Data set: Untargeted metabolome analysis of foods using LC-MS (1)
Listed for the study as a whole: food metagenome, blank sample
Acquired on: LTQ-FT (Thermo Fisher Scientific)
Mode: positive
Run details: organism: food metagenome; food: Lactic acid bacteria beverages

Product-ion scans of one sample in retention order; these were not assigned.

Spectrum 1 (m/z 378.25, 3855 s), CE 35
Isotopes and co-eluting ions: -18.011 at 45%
360.0278 / 100, 361.0520 / 52, 293.2047 / 25, 156.9534 / 24, 183.0642 / 22, 154.1949 / 16, 307.2588 / 16, 215.2729 / 15, 323.9812 / 14, 335.2365 / 14, 321.2411 / 13, 141.1128 / 11, 289.1382 / 9, 343.4189 / 9

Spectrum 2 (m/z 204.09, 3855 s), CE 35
168.0072 / 100, 144.0485 / 90, 113.9187 / 45, 126.0340 / 36, 185.9932 / 30, 137.9031 / 20, 155.9374 / 14, 96.0654 / 6, 83.9414 / 3, 175.9182 / 2, 150.0096 / 2, 144.9191 / 1, 162.1785 / 1, 127.0856 / 1

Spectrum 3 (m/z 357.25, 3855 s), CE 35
339.2257 / 100, 315.9438 / 7, 321.3404 / 4, 283.1658 / 3, 245.2985 / 2, 323.3102 / 2, 333.3030 / 1, 294.2261 / 1, 189.0843 / 1, 186.9313 / 1, 328.0321 / 1, 198.9842 / 1

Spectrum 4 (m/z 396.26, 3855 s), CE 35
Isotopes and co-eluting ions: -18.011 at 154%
378.2721 / 100, 379.3317 / 48, 312.2460 / 19

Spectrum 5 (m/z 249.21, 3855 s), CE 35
172.9908 / 100, 231.0989 / 40, 115.0166 / 24, 221.2195 / 11, 116.9539 / 10, 175.0210 / 9, 213.1362 / 8, 101.0861 / 6, 190.9247 / 5, 189.0973 / 4, 232.1359 / 3, 203.0678 / 2, 139.0284 / 2

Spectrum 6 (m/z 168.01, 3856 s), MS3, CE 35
149.9196 / 100, 125.9925 / 86, 137.9477 / 62, 107.9039 / 35, 109.4631 / 34, 127.0022 / 23, 122.1288 / 15

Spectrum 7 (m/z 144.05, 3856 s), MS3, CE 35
125.9862 / 100, 83.1095 / 2, 83.9668 / 2

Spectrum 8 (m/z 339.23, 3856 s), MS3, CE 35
321.3383 / 100, 245.2475 / 16, 275.5218 / 11, 175.0094 / 9, 295.1124 / 9, 161.3339 / 7, 256.6663 / 5, 223.3574 / 4, 134.8396 / 4, 233.3478 / 4, 225.0063 / 3, 283.1829 / 3, 165.6886 / 2, 201.0598 / 2

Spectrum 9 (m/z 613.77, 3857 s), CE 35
525.3863 / 100, 526.0099 / 34, 455.5283 / 31, 595.8569 / 30, 569.0856 / 29, 425.1161 / 29, 364.9722 / 21, 325.1088 / 20, 499.3079 / 15, 566.8772 / 15, 568.4663 / 13, 581.0866 / 13, 583.9998 / 11, 276.1771 / 11

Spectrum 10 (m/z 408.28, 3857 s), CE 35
391.2821 / 100, 169.1052 / 28, 323.3251 / 13, 358.9505 / 13, 307.3470 / 12, 390.3672 / 11, 376.8548 / 10, 238.9949 / 9, 237.0332 / 8, 378.1615 / 8, 371.8920 / 8, 373.2502 / 8, 147.1653 / 8, 381.3954 / 7

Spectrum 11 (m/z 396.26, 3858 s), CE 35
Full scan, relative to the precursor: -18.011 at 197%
378.3888 / 100, 379.2195 / 36, 377.2464 / 22, 343.1030 / 11, 366.3850 / 11, 324.1929 / 7, 240.9658 / 7, 352.2516 / 5

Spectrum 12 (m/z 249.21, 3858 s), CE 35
172.9642 / 100, 231.1034 / 27, 174.9854 / 14, 99.0066 / 10, 205.0395 / 8, 132.9675 / 4, 208.0743 / 3, 219.2271 / 2, 157.0209 / 2

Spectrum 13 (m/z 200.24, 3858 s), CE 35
158.8842 / 100, 191.0436 / 85, 182.0732 / 77, 70.9633 / 57, 85.1201 / 50, 86.0088 / 23, 138.1224 / 15, 152.1093 / 12, 127.0596 / 11, 170.0157 / 6

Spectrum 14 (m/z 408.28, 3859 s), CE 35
386.9300 / 100, 390.1802 / 76, 357.0963 / 42, 392.4277 / 39, 337.1872 / 32, 391.2824 / 30, 267.2822 / 28, 231.0009 / 25, 358.9831 / 25, 339.1558 / 20, 210.1591 / 16, 118.1270 / 15, 372.8429 / 12, 377.0044 / 12

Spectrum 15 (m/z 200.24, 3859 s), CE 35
191.0617 / 100, 169.9001 / 47, 158.8857 / 33, 182.0495 / 31, 70.9494 / 20, 141.9365 / 16, 84.9189 / 14, 154.9945 / 14, 153.1706 / 11, 185.2287 / 8, 116.0508 / 6, 173.0959 / 4, 115.0833 / 3

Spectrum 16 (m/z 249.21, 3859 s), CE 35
172.9890 / 100, 231.0549 / 32, 203.1923 / 9, 175.0561 / 8, 221.2771 / 7, 195.0861 / 6, 219.0622 / 5, 240.0564 / 4, 220.0863 / 4, 137.0731 / 2, 206.9860 / 2, 189.0321 / 2, 109.0891 / 2, 181.1947 / 1

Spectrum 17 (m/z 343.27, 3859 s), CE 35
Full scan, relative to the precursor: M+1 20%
325.3359 / 100, 193.1011 / 2, 299.1501 / 1, 191.1424 / 1, 222.9298 / 1

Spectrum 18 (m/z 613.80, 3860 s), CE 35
600.4208 / 100, 460.2176 / 29, 309.1445 / 27, 596.3091 / 21, 278.1591 / 21, 542.5539 / 15, 572.0895 / 14, 525.4941 / 13, 522.9133 / 12

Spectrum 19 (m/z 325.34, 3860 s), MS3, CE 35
307.1928 / 100, 247.0431 / 13, 233.4079 / 11, 269.3775 / 10, 211.1992 / 9, 170.9316 / 9, 194.9927 / 8, 100.2748 / 7, 199.0649 / 7, 134.8784 / 6, 255.2284 / 6, 307.8602 / 5, 137.2242 / 5, 103.1078 / 5

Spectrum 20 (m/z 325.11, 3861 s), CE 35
268.0991 / 100, 269.1404 / 68, 307.1243 / 16, 288.9884 / 11, 212.1549 / 8, 271.0618 / 4, 308.1988 / 3, 309.1737 / 2, 174.9561 / 2, 253.2833 / 1, 282.8148 / 1, 182.9428 / 1, 264.1554 / 1

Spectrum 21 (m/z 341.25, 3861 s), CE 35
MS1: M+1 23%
323.3196 / 100, 324.3361 / 8, 305.2565 / 7, 178.1176 / 4, 211.2202 / 4, 283.0115 / 4, 187.1384 / 2, 239.3010 / 2, 225.0707 / 2, 285.0615 / 2, 297.1978 / 2, 205.2210 / 2, 241.0826 / 2, 260.2677 / 2

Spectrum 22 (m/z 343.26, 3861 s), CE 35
325.2187 / 100, 206.1831 / 2, 307.2727 / 2, 326.2589 / 2, 294.0798 / 1, 298.3292 / 1, 283.9675 / 1, 144.8899 / 1

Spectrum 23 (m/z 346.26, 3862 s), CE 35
329.1530 / 100, 328.2105 / 62, 315.1678 / 29, 311.1320 / 28, 257.9290 / 22, 297.1854 / 19, 275.2279 / 19, 191.1299 / 18, 268.8608 / 13, 261.0577 / 13, 283.1582 / 12, 266.9737 / 10, 143.0066 / 10, 122.9723 / 8

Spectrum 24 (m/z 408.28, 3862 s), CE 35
372.3284 / 100, 359.1261 / 71, 303.1758 / 58, 267.3030 / 55, 341.3975 / 52, 262.9952 / 35, 339.2932 / 33, 174.8653 / 31, 238.8322 / 30, 364.1073 / 27, 399.4497 / 26, 316.8846 / 26, 287.1400 / 26, 351.4072 / 22

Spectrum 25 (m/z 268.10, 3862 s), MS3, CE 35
212.1124 / 100, 252.2763 / 4, 224.2442 / 2, 249.0550 / 2, 197.0575 / 1

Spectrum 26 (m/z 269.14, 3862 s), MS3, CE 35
213.1910 / 100, 212.1416 / 36, 184.2292 / 4, 178.8388 / 3, 253.0455 / 3, 225.9657 / 3

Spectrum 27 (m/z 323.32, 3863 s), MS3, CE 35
305.1541 / 100, 197.3521 / 25, 287.4334 / 19, 281.3104 / 18, 186.9178 / 14, 247.5312 / 14, 181.3514 / 13, 127.0105 / 9, 267.2173 / 9, 266.0268 / 8, 170.9241 / 8, 295.6193 / 5, 207.2187 / 4, 248.9315 / 4

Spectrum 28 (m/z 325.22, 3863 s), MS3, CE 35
307.0979 / 100, 247.3848 / 56, 265.0773 / 48, 246.7672 / 38, 213.2295 / 26, 150.9784 / 24, 229.0712 / 20, 184.9617 / 18, 209.1964 / 18, 304.9876 / 14, 279.4856 / 13, 111.0733 / 13, 143.2308 / 13, 177.0166 / 13

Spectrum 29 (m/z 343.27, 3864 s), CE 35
325.2381 / 100, 307.2807 / 6, 285.2326 / 3, 298.2218 / 3, 297.2883 / 3, 169.1693 / 3, 162.8865 / 2, 326.0713 / 2, 223.1400 / 2, 294.3477 / 2, 203.2002 / 1, 312.3751 / 1

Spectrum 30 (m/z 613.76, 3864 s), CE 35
590.7015 / 100, 581.7141 / 64, 596.4250 / 43, 353.3802 / 38, 352.6586 / 27, 425.4193 / 21, 415.2178 / 21, 324.3820 / 12, 553.6357 / 9, 453.1792 / 9

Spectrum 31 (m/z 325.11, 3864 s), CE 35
268.1746 / 100, 269.1436 / 28, 307.1830 / 6, 288.9056 / 3, 212.0942 / 2, 281.1203 / 1

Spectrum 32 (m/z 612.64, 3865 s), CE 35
585.2715 / 100, 340.2094 / 61, 414.4606 / 52, 595.4639 / 46, 525.1827 / 38, 594.4152 / 34, 546.7229 / 31, 405.1157 / 30, 484.8054 / 27, 591.6098 / 23, 316.3129 / 20, 552.6351 / 17, 551.5286 / 17, 565.8555 / 14

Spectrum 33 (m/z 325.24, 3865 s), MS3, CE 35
307.1785 / 100, 247.3689 / 34, 277.2358 / 15, 184.9931 / 12, 279.3058 / 11, 197.1868 / 10, 249.3003 / 9, 173.0862 / 7, 186.9268 / 7, 199.0208 / 5, 289.1645 / 4, 168.8385 / 4, 288.4530 / 3, 211.2149 / 3

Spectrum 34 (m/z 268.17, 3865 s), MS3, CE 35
212.1638 / 100, 251.9924 / 3, 184.2959 / 2, 213.2921 / 2, 253.1659 / 1, 165.8756 / 1

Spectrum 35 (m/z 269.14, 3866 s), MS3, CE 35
213.1709 / 100, 212.0235 / 29, 253.0926 / 5, 252.0634 / 2

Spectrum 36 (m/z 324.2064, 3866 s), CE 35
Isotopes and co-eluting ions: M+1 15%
268.1076 / 100, 306.0047 / 2, 252.2269 / 2, 269.0173 / 1

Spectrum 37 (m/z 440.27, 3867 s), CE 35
387.3903 / 100, 405.0159 / 80, 412.3490 / 76, 369.3512 / 63, 287.2350 / 58, 313.3516 / 58, 334.1740 / 48, 390.9072 / 46, 149.0230 / 45, 329.0013 / 44, 403.1412 / 37, 188.9806 / 35, 279.0945 / 31, 348.3898 / 30

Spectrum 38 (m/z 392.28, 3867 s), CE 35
374.1344 / 100, 356.8496 / 59, 375.2508 / 55, 166.9874 / 51, 343.2308 / 45, 149.0244 / 44, 314.9354 / 29, 236.1082 / 26, 279.7996 / 22, 301.8700 / 19, 278.9123 / 17, 197.0316 / 15, 285.0909 / 15, 300.2572 / 14

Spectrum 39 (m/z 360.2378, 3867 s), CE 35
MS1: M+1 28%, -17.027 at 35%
342.0462 / 100, 342.8908 / 49, 328.9442 / 45, 325.2381 / 39, 311.1689 / 34, 254.9509 / 28, 288.9953 / 27, 297.1819 / 21, 223.2727 / 11, 243.1887 / 11, 275.3043 / 10, 157.1390 / 9, 309.0187 / 7, 283.1654 / 6

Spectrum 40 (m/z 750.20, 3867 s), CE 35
695.7348 / 100, 684.6934 / 71, 709.1226 / 63, 341.6808 / 29, 726.7179 / 27, 654.5136 / 20, 548.1423 / 15, 369.1661 / 15, 551.6716 / 13

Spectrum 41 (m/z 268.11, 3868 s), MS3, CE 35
212.1439 / 100, 251.9800 / 5, 120.8898 / 2, 225.2584 / 1

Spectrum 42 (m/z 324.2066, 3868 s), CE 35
268.1683 / 100, 283.1707 / 3, 306.0548 / 2

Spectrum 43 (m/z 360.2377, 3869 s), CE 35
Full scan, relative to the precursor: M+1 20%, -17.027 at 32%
342.2254 / 100, 343.0140 / 61, 311.1740 / 33, 329.0462 / 28, 289.0539 / 21, 269.3000 / 21, 317.9766 / 20, 235.1575 / 19, 187.0751 / 14, 148.9810 / 14, 233.1608 / 13, 325.3252 / 12, 297.3068 / 10, 262.0350 / 9

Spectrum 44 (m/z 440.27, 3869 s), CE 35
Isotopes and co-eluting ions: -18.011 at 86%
405.3763 / 100, 255.0168 / 77, 404.4991 / 74, 276.9821 / 67, 386.4206 / 61, 144.8934 / 43, 200.0662 / 41, 422.1623 / 37, 161.2042 / 25, 396.4798 / 24, 353.2410 / 24, 225.1199 / 23, 179.8232 / 14, 394.3529 / 14

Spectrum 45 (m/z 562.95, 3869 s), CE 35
544.0211 / 100, 315.0933 / 34, 443.3183 / 32, 281.0592 / 29, 545.0580 / 24, 395.3500 / 23, 515.3157 / 23, 527.3299 / 22, 371.1246 / 20, 491.9966 / 18, 353.0991 / 18, 334.9575 / 13, 383.3131 / 13, 254.3062 / 12

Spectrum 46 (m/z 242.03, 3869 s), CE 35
224.1243 / 100, 200.9660 / 61, 213.7851 / 15, 126.9019 / 13, 108.8597 / 9, 223.0941 / 7, 212.0410 / 5

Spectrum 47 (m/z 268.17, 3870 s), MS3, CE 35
212.0595 / 100, 252.1864 / 6, 184.1621 / 2, 166.0542 / 1

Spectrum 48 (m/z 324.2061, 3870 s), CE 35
268.2252 / 100, 212.1963 / 2

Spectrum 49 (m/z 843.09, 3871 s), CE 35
750.9709 / 100, 806.6780 / 96, 832.3745 / 71, 408.8087 / 31, 824.4089 / 30

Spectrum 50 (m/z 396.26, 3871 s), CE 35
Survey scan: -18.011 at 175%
378.2368 / 100, 155.1373 / 12, 213.1268 / 8, 311.0983 / 8, 360.8339 / 7, 350.4043 / 7, 163.9557 / 6, 219.0693 / 6, 234.1679 / 5, 355.1568 / 4, 338.3099 / 3, 290.2061 / 3, 315.0506 / 3, 190.1021 / 3

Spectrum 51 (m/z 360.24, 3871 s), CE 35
342.1489 / 100, 325.2580 / 67, 343.0974 / 43, 310.9521 / 32, 282.2576 / 29, 225.2321 / 13, 195.1134 / 11, 329.0110 / 10, 235.1899 / 10, 193.1547 / 9, 146.9749 / 8, 189.0742 / 8, 236.8476 / 8, 114.0775 / 8

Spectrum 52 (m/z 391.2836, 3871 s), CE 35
343.2100 / 100, 166.8114 / 44, 123.0269 / 44, 357.3950 / 36, 149.0245 / 33, 375.2554 / 32, 177.1753 / 26, 229.2104 / 25, 224.0542 / 24, 280.3225 / 18, 187.0515 / 17, 297.1331 / 15, 338.9667 / 14, 261.7274 / 13

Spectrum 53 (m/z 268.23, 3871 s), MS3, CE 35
212.0291 / 100, 252.1776 / 8, 183.9509 / 2

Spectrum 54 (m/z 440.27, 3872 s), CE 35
422.1350 / 100, 423.3788 / 72, 417.1022 / 64, 309.3231 / 35, 353.1057 / 33, 360.8947 / 33, 391.3736 / 27, 214.7700 / 20, 235.0514 / 19, 249.0356 / 19, 277.1711 / 17, 381.2057 / 17, 278.3106 / 15

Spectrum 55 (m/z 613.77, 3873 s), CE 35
577.1655 / 100, 470.4848 / 60, 594.6026 / 47, 361.2657 / 30, 293.2456 / 26, 385.2858 / 26, 335.1591 / 24, 199.2045 / 19, 543.3238 / 16, 279.9379 / 14, 578.1654 / 12, 307.1462 / 12, 567.6136 / 9, 410.1194 / 9

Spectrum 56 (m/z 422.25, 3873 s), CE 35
386.8765 / 100, 373.0393 / 94, 404.0937 / 71, 337.3659 / 41, 359.2014 / 34, 161.0560 / 26, 330.3044 / 22, 208.9911 / 20, 154.9526 / 17, 350.9979 / 15, 142.9969 / 15, 244.2631 / 15, 378.8065 / 15, 265.2164 / 13

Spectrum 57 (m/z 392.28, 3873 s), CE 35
378.3393 / 100, 149.0038 / 86, 380.2360 / 79, 361.1275 / 78, 318.3183 / 73, 183.1326 / 68, 357.1339 / 62, 374.3171 / 54, 238.2980 / 42, 167.0085 / 37, 278.8335 / 36, 190.9189 / 36, 136.9552 / 33, 245.0576 / 30

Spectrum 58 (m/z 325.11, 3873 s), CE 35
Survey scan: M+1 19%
268.1866 / 100, 269.2024 / 94, 307.2054 / 19, 288.7686 / 11, 271.1220 / 10, 212.2099 / 8, 162.9364 / 7, 263.2221 / 6, 278.9219 / 3, 166.8497 / 2, 241.0886 / 2, 126.8915 / 2, 169.1350 / 2, 217.0770 / 2

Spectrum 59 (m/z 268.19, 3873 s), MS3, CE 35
212.0455 / 100, 252.1628 / 14, 184.1364 / 5, 253.2720 / 3, 165.9554 / 2

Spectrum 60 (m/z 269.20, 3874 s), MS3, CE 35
213.0837 / 100, 212.0849 / 66, 253.0809 / 9, 241.3284 / 8, 223.9504 / 6, 251.3407 / 4, 184.8868 / 3, 166.9087 / 2, 129.9719 / 2, 183.9303 / 1
